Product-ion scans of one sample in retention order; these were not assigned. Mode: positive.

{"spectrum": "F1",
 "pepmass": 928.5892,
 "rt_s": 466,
 "m_z": [88.0417, 106.0506, 155.0097, 173.0206, 186.0163, 260.0522, 267.2688, 341.3027, 342.3067, 343.3148, 354.2981, 421.2703, 422.2719, 483.2417, 508.3019, 509.3060, 526.3113, 527.3146, 528.3138, 548.2952, 570.2797, 571.2787],
 "intensity": [44, 154, 41, 27, 26, 59, 32, 999, 192, 21, 61, 361, 77, 20, 253, 81, 471, 164, 25, 23, 41, 37]}

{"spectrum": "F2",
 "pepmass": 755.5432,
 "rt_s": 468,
 "m_z": [184.0721, 377.2636, 378.2648, 401.2631, 402.2668, 403.2698],
 "intensity": [26, 119, 22, 999, 240, 35]}

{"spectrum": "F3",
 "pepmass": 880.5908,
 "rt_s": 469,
 "m_z": [88.0423, 106.0508, 155.0121, 260.0513, 267.2682, 341.3025, 342.3039, 343.3047, 354.3006, 401.2643, 421.2687, 422.2697, 423.2762, 508.2996, 509.2998, 526.3147, 527.3239, 528.3346],
 "intensity": [22, 94, 57, 70, 26, 999, 154, 22, 64, 36, 322, 75, 22, 168, 60, 336, 55, 21]}

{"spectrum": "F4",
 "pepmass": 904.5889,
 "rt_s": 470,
 "m_z": [88.0415, 106.0516, 107.0521, 155.0098, 207.9958, 242.0421, 260.0517, 267.2606, 341.3027, 342.3067, 343.3091, 354.3030, 421.2688, 422.2723, 443.2468, 461.2601, 508.3033, 509.3015, 526.3138, 527.3126, 530.2802, 548.2940, 549.2974, 550.2994],
 "intensity": [47, 158, 38, 101, 50, 42, 78, 38, 999, 268, 21, 41, 276, 55, 20, 36, 205, 52, 322, 86, 24, 280, 100, 35]}

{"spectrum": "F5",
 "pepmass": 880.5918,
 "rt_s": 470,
 "m_z": [88.0396, 106.0501, 155.0119, 173.0215, 186.0134, 242.0366, 260.0519, 341.3028, 342.3073, 354.2943, 355.2971, 421.2672, 422.2723, 508.3029, 509.3031, 526.3109, 527.3160],
 "intensity": [39, 170, 121, 23, 34, 26, 63, 999, 259, 92, 31, 267, 95, 199, 43, 298, 107]}

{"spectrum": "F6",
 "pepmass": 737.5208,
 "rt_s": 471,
 "m_z": [184.0724, 185.0771, 186.0790, 189.1613, 243.0190, 245.2255, 246.2273, 263.2363, 264.2396, 269.2189, 287.2378, 288.2396, 313.0938, 337.2747, 338.2751, 355.2864, 377.2640, 378.2679, 379.2714, 380.2748, 381.2374, 383.2064, 383.2409, 383.7457, 384.2427, 385.1785, 385.2401, 386.2527, 409.1940, 411.2005, 412.2032, 413.1968, 414.2020, 415.2045, 734.5698, 735.5742],
 "intensity": [999, 28, 31, 32, 26, 178, 42, 362, 99, 26, 27, 25, 62, 115, 35, 37, 549, 953, 758, 241, 43, 33, 123, 62, 62, 21, 26, 24, 22, 285, 72, 103, 26, 28, 241, 143]}

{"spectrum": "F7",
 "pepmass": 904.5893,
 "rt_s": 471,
 "m_z": [88.0397, 106.0496, 155.0088, 161.1170, 207.9896, 242.0421, 260.0538, 267.2655, 268.2653, 288.2000, 341.2231, 341.3026, 342.3052, 343.3072, 354.3028, 355.2998, 374.2551, 374.7572, 375.2587, 378.2713, 421.2000, 421.2675, 422.2715, 429.2287, 443.2383, 461.2583, 508.3002, 509.3067, 526.3116, 527.3145, 547.3827, 548.2946, 549.3036, 550.3050, 551.9100, 552.3859],
 "intensity": [25, 125, 142, 28, 24, 53, 124, 50, 24, 26, 26, 999, 262, 71, 66, 45, 139, 73, 70, 40, 42, 437, 114, 32, 29, 82, 306, 88, 432, 109, 33, 488, 183, 66, 32, 24]}

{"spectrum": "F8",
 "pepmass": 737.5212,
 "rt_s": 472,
 "m_z": [179.1799, 184.0729, 185.0761, 245.2258, 246.2272, 263.2361, 264.2385, 287.2364, 313.0950, 315.0895, 337.2713, 338.2740, 355.2838, 377.2640, 378.2676, 379.2711, 380.2731, 381.2783, 383.2440, 383.7440, 384.2437, 384.7490, 385.2369, 408.2048, 409.1899, 410.2019, 411.2021, 412.2055, 413.1985, 414.1967, 415.1934, 734.5687, 735.5712],
 "intensity": [20, 756, 61, 115, 49, 447, 91, 21, 31, 22, 147, 39, 28, 553, 999, 846, 245, 33, 133, 57, 63, 25, 22, 25, 22, 20, 343, 66, 138, 28, 27, 159, 95]}

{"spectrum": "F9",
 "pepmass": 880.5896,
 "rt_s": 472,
 "m_z": [88.0420, 106.0513, 155.0096, 173.0214, 186.0155, 260.0515, 267.2700, 341.3042, 342.3051, 343.3076, 354.3026, 421.2721, 422.2702, 508.3029, 509.2971, 526.2552, 526.3134, 527.3165],
 "intensity": [35, 176, 77, 41, 21, 95, 26, 999, 162, 37, 54, 354, 62, 157, 42, 22, 347, 55]}

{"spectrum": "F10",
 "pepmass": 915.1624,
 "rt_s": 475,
 "m_z": [165.1627, 179.1554, 235.0967, 245.2244, 261.2207, 263.2352, 264.2408, 273.0495, 273.0724, 337.2682, 338.2742, 341.1155, 355.2811, 356.2863, 357.2965, 377.2658, 382.2391, 383.2393, 383.7419, 384.2411, 384.7440, 385.2410, 385.7387, 386.2475, 411.1990, 412.2046, 413.2024, 414.1963, 415.2065, 526.3019, 559.5153, 560.3817, 560.8796, 561.3782, 561.8903, 765.4716],
 "intensity": [87, 61, 69, 266, 79, 713, 135, 75, 67, 270, 158, 94, 84, 119, 62, 76, 68, 676, 268, 440, 167, 206, 77, 80, 999, 276, 416, 93, 83, 77, 122, 233, 239, 228, 107, 85]}

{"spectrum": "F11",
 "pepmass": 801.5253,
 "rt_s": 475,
 "m_z": [136.0797, 169.0331, 182.0787, 184.0689, 185.0722, 203.0208, 215.1406, 252.1866, 311.1739, 313.1683, 313.2651, 323.1956, 331.1735, 337.2699, 361.2738, 377.2650, 378.2669, 391.2451, 399.2429, 401.2636, 404.2078, 405.1977, 409.2608, 411.1932, 412.2052, 413.2023, 425.2586, 427.2773, 447.2466, 448.2501, 449.2560, 459.1783, 758.4972],
 "intensity": [29, 35, 107, 126, 43, 38, 29, 68, 35, 32, 110, 34, 60, 51, 56, 723, 280, 30, 62, 122, 49, 71, 31, 81, 33, 32, 51, 105, 999, 138, 86, 42, 29]}

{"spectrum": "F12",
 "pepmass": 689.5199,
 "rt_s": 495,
 "m_z": [111.1173, 179.1917, 186.0703, 197.0786, 221.2287, 239.2388, 240.2342, 264.2648, 270.1787, 273.1216, 283.1805, 313.2664, 331.1419, 333.2394, 334.2439, 353.2685, 354.2688, 355.1978, 355.2697, 356.1945, 356.2761, 357.1453, 357.2852, 359.2415, 360.7419, 361.1584, 363.2872, 385.1717, 401.3344, 447.3292, 479.2469, 563.2424, 585.1914, 687.3556],
 "intensity": [46, 45, 48, 60, 73, 198, 162, 38, 40, 44, 41, 126, 39, 61, 134, 493, 999, 39, 862, 38, 430, 118, 75, 101, 49, 52, 123, 68, 38, 43, 161, 43, 39, 51]}

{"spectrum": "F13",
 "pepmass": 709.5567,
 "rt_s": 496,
 "m_z": [353.2642, 354.2679, 355.2719, 379.2797, 380.2835, 381.2870],
 "intensity": [999, 225, 30, 799, 179, 26]}

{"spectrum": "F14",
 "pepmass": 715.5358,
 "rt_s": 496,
 "m_z": [133.0866, 137.0567, 177.1103, 184.0747, 205.0216, 227.0203, 235.0930, 237.0956, 237.1441, 349.1795, 349.3876, 353.2635, 354.2688, 355.2706, 356.2755, 357.1539, 357.2117, 361.1628, 361.2606, 363.1341, 363.1660, 363.2945, 373.2527, 379.2802, 380.2834, 381.2849, 382.2964, 385.2594, 385.7631, 386.2645, 386.3113, 410.2039, 413.2140, 415.2042, 712.4874, 712.5454],
 "intensity": [53, 86, 70, 139, 72, 72, 53, 59, 69, 71, 52, 586, 589, 999, 323, 74, 60, 297, 90, 58, 68, 55, 84, 539, 820, 471, 138, 141, 88, 63, 70, 64, 114, 81, 61, 59]}

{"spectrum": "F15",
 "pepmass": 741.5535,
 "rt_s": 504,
 "m_z": [184.0734, 265.2532, 339.2907, 379.2795, 380.2838, 381.2865, 382.2897, 383.2909, 385.2666, 386.2681, 413.2194],
 "intensity": [29, 42, 32, 613, 999, 844, 237, 23, 50, 22, 57]}

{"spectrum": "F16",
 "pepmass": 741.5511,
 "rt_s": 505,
 "m_z": [184.0737, 265.2517, 339.2859, 379.2806, 380.2835, 381.2872, 382.2885, 383.2900, 385.2685, 386.2728, 413.2177],
 "intensity": [24, 39, 30, 492, 999, 812, 201, 26, 67, 29, 55]}

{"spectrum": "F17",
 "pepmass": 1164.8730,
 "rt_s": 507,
 "m_z": [121.0646, 184.0740, 453.1654, 453.2369, 508.2716, 568.3312, 749.4901, 756.5408, 760.6011, 804.5474, 806.5688, 807.5710, 808.4635, 808.5837, 809.5856, 810.6108, 811.5910],
 "intensity": [28, 84, 30, 85, 28, 43, 53, 33, 59, 61, 64, 36, 45, 999, 651, 223, 56]}

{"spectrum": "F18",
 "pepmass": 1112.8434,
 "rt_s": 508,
 "m_z": [251.0859, 380.2762, 474.1719, 483.2240, 577.1661, 697.4824, 699.4770, 703.5828, 754.5463, 756.5525, 757.5541, 758.5469, 759.2434, 759.5612, 782.5688, 783.5674, 808.5932, 809.5905],
 "intensity": [40, 61, 42, 36, 39, 93, 39, 45, 37, 999, 452, 121, 42, 55, 58, 77, 87, 60]}

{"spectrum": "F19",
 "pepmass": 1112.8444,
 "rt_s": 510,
 "m_z": [148.1037, 180.0985, 184.0708, 379.2864, 526.2831, 578.3538, 697.4745, 698.4160, 703.5466, 747.0950, 755.3657, 755.4750, 756.4821, 756.5479, 757.5496, 758.5493, 759.5578, 783.5604, 808.5586, 809.5676, 810.5932, 994.3763],
 "intensity": [50, 48, 78, 48, 69, 50, 67, 48, 48, 55, 61, 85, 154, 999, 462, 76, 60, 49, 98, 53, 58, 51]}

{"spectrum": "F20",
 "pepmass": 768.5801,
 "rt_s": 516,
 "m_z": [97.1017, 113.0596, 123.1156, 124.1211, 125.0044, 133.0901, 135.0469, 136.9998, 146.9783, 164.0126, 169.0250, 184.0714, 185.0704, 203.1732, 209.0775, 251.1250, 312.1450, 325.1365, 413.1733, 421.2087, 471.2095, 563.5260, 628.5450, 710.5118, 768.5882],
 "intensity": [62, 62, 65, 60, 55, 58, 56, 55, 104, 73, 84, 999, 79, 58, 102, 74, 52, 62, 60, 54, 67, 69, 74, 71, 130]}

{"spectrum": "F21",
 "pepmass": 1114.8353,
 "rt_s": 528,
 "m_z": [146.9811, 723.4899, 724.5070, 739.4679, 756.5516, 757.5533, 780.5427, 782.5631, 783.5641, 784.5722, 785.5909, 808.5922, 809.5832, 832.5892, 833.5328, 833.5791, 834.5975],
 "intensity": [20, 62, 23, 22, 75, 36, 32, 999, 468, 161, 52, 53, 22, 42, 21, 27, 29]}

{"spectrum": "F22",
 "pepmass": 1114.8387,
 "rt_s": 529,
 "m_z": [147.1006, 184.0699, 199.1453, 577.5195, 697.4702, 723.4953, 756.5471, 757.5423, 782.2780, 782.5667, 783.5698, 783.6436, 784.5672, 785.5577, 808.5521, 808.5928, 809.5747, 810.6150, 833.5777, 1112.8621],
 "intensity": [30, 60, 41, 40, 32, 33, 132, 60, 28, 999, 417, 47, 160, 60, 44, 78, 41, 30, 59, 32]}

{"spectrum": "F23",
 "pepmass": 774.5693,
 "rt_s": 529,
 "m_z": [76.9184, 86.0987, 100.1141, 132.1073, 144.0950, 147.1068, 153.1381, 178.1189, 184.0732, 185.0769, 191.1293, 219.1688, 242.8253, 270.2362, 279.2628, 302.2169, 319.1074, 339.2869, 347.2597, 349.2072, 357.1659, 421.2016, 433.2678, 440.2200, 440.3514, 497.2639, 501.2088, 573.4897, 628.5186, 629.5191, 633.5053, 654.4335, 712.4943, 772.5844, 772.6324, 774.5795],
 "intensity": [41, 47, 113, 43, 43, 43, 46, 44, 999, 116, 39, 40, 50, 45, 48, 44, 39, 64, 44, 53, 43, 44, 45, 44, 44, 49, 48, 40, 199, 117, 45, 52, 40, 92, 48, 129]}

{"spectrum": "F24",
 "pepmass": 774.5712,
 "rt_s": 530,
 "m_z": [74.0817, 87.0973, 89.0485, 93.0747, 95.0528, 100.1097, 101.0599, 121.1040, 131.0706, 131.0887, 146.9806, 147.1054, 171.1392, 180.1078, 184.0742, 184.8930, 185.0789, 195.0972, 209.1836, 223.0971, 249.1184, 253.2159, 255.1189, 270.2379, 285.2160, 295.1200, 418.8814, 445.2939, 490.1098, 493.2372, 628.5092, 629.5236, 630.4974, 719.4631, 774.5632],
 "intensity": [45, 49, 56, 62, 56, 86, 44, 58, 49, 43, 104, 78, 62, 46, 999, 71, 177, 52, 42, 42, 41, 112, 49, 81, 60, 48, 49, 52, 41, 62, 257, 98, 42, 43, 65]}

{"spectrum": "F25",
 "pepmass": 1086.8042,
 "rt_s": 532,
 "m_z": [123.0363, 147.1025, 159.1353, 206.0617, 221.1313, 229.1480, 335.2411, 397.1763, 448.8747, 453.2307, 485.3475, 600.5003, 657.3333, 723.4940, 725.5498, 756.5677, 757.5571, 758.5505, 780.5652, 782.5654, 783.5772, 784.5634, 808.5764, 841.4796, 1086.8090],
 "intensity": [47, 110, 48, 47, 47, 47, 53, 46, 48, 47, 47, 53, 47, 81, 70, 205, 155, 88, 80, 999, 401, 123, 130, 47, 141]}

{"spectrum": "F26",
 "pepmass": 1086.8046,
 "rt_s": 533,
 "m_z": [87.0476, 314.2575, 495.3233, 599.4289, 723.4893, 725.4960, 749.4866, 756.5473, 757.5476, 781.5681, 781.6327, 782.4494, 782.5683, 783.5142, 783.5696, 784.5797, 809.5587, 810.5847, 1086.8105],
 "intensity": [70, 58, 51, 56, 114, 55, 58, 195, 77, 85, 57, 51, 999, 74, 492, 223, 73, 61, 169]}

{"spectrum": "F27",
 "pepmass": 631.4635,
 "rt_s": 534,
 "m_z": [86.0993, 89.0576, 105.1157, 137.0979, 146.9798, 174.0611, 177.0821, 177.1337, 275.1566, 295.1549, 319.1575, 321.1653, 325.2080, 326.0981, 327.2243, 328.2265, 338.1950, 432.2637, 569.3610, 570.3585, 629.4423],
 "intensity": [77, 47, 48, 62, 105, 60, 56, 57, 48, 57, 48, 47, 51, 48, 999, 143, 47, 58, 245, 89, 48]}

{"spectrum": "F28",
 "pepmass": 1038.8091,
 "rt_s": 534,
 "m_z": [146.9831, 161.0940, 238.0854, 517.3068, 521.2755, 574.4896, 587.3297, 697.4680, 698.4750, 756.5460, 757.5502, 758.5411, 782.5600, 808.5676, 1035.6270],
 "intensity": [42, 41, 52, 45, 43, 67, 44, 138, 123, 999, 647, 136, 141, 43, 41]}

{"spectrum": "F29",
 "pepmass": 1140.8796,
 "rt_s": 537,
 "m_z": [123.0823, 179.1059, 184.0744, 353.1514, 529.2484, 600.5145, 734.5650, 756.5641, 757.5398, 774.4937, 780.5571, 781.5481, 782.4863, 782.5645, 783.4458, 783.5613, 784.5655, 808.5771],
 "intensity": [76, 59, 64, 66, 51, 53, 134, 94, 79, 47, 71, 106, 116, 999, 62, 343, 94, 96]}

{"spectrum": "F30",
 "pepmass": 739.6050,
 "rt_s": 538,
 "m_z": [86.0953, 97.0677, 103.0733, 146.9813, 167.1073, 175.1037, 181.0869, 184.0727, 185.0739, 186.0847, 186.8857, 187.0797, 191.1118, 195.0995, 208.1080, 257.1370, 265.0336, 295.1176, 295.1454, 305.2368, 323.1546, 379.2816, 381.2379, 381.3005, 382.2998, 405.2059, 434.2833, 435.3312, 537.5245, 736.5658, 737.3757],
 "intensity": [107, 31, 58, 41, 30, 33, 45, 999, 133, 46, 38, 53, 37, 55, 35, 38, 33, 34, 33, 31, 37, 55, 90, 387, 135, 33, 33, 38, 40, 41, 36]}

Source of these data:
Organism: Mus musculus
MS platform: maXis 4G
Material: duodenum
Treatment: glycocholic acid gavage
Extract: methanol-water (7:3)
Study: Bile acids gavage experiment
Keywords: bile acids, mice
MassIVE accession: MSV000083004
